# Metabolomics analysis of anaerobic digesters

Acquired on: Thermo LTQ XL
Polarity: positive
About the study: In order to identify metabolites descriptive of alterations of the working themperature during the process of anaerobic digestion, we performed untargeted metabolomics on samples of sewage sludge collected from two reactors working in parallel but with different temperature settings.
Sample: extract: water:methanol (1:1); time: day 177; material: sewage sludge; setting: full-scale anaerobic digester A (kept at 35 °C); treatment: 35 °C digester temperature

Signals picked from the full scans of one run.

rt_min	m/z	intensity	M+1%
12.22	269.100	1.0e4	-
12.25	74.096	5.1e4	-
12.25	375.250	9.5e3	-
12.27	288.110	1.6e5	10
12.27	326.068	8.2e4	-
12.27	609.175	6.1e4	27
12.27	288.117	2.5e4	-
12.27	158.912	1.2e4	-
12.27	121.974	9.9e3	-
12.27	179.035	9.9e3	-
12.27	568.331	9.9e3	-
12.27	420.280	9.8e3	-
12.28	325.073	9.4e4	-
12.28	64.017	3.0e4	-
12.30	308.089	2.4e4	-
12.30	316.920	9.1e3	-
12.31	286.121	4.6e4	-
12.31	138.938	4.4e4	-
12.31	286.102	1.9e4	-
12.31	459.137	1.8e4	-
12.31	384.082	1.4e4	-
12.31	285.974	1.1e4	-
12.31	719.504	1.1e4	-
12.33	96.921	4.8e4	-
12.33	121.969	1.3e4	-
12.33	324.059	1.3e4	-
12.34	419.276	2.9e4	-
12.34	451.151	1.9e4	-
12.34	697.522	1.7e4	-
12.34	602.188	1.3e4	-
12.34	274.274	1.1e4	-
12.37	268.097	3.4e4	-
12.37	269.101	1.1e4	-
12.37	595.380	1.0e4	-
12.39	165.109	5.2e4	-
12.39	458.635	3.9e4	-
12.39	324.062	1.7e4	-
12.39	128.953	8.5e3	-
12.39	62.981	7.8e3	-
12.40	105.996	1.6e4	-
12.40	286.097	1.2e4	-
12.41	344.167	3.6e5	8
12.43	80.947	2.7e4	-
12.43	82.026	2.1e4	-
12.43	286.128	1.8e4	-
12.43	104.994	1.7e4	-
12.43	341.024	1.2e4	-
12.43	308.107	1.0e4	-
12.44	165.109	8.1e4	-
12.44	288.117	2.5e4	-
12.44	114.893	1.0e4	-
12.44	267.172	9.8e3	-
12.44	193.143	9.4e3	-
12.46	346.163	1.9e4	-
12.46	98.919	1.2e4	-
12.46	286.125	1.2e4	-
12.46	142.938	7.3e3	-
12.47	204.141	2.7e4	-
12.47	338.967	1.3e4	-
12.49	286.106	3.6e4	-
12.49	308.088	1.7e4	-
12.49	294.929	1.4e4	-
12.49	546.399	8.8e3	-
12.49	286.254	7.8e3	-
12.50	81.987	8.6e4	-
12.50	170.128	3.2e4	-
12.50	112.895	2.6e4	-
12.50	289.113	1.9e4	-
12.50	384.082	1.8e4	-
12.50	368.051	1.2e4	-
12.50	151.096	1.2e4	-
12.50	158.912	1.2e4	-
12.52	80.948	2.0e4	-
12.52	222.152	1.4e4	-
12.53	287.117	2.9e5	-
12.53	124.094	1.4e4	-
12.55	324.077	1.6e4	-
12.55	207.159	7.6e3	-
12.56	459.138	1.9e4	-
12.56	311.095	1.4e4	-
12.56	243.287	1.2e4	-
12.56	473.338	1.1e4	-
12.56	285.973	9.8e3	-
12.58	268.098	4.9e4	23
12.58	234.917	1.3e4	-
12.58	241.049	7.8e3	-
12.59	288.117	2.7e4	-
12.59	508.331	1.2e4	-
12.59	402.047	1.1e4	-
12.59	179.035	9.8e3	-
12.61	308.089	1.9e4	-
12.61	324.063	1.7e4	-
12.61	206.046	1.2e4	-
12.61	214.083	1.1e4	-
12.61	451.647	1.0e4	-
12.62	64.015	3.1e4	-
12.62	121.969	9.1e3	-
12.62	378.321	8.5e3	-
12.65	268.103	3.1e4	-
12.65	196.877	2.0e4	-
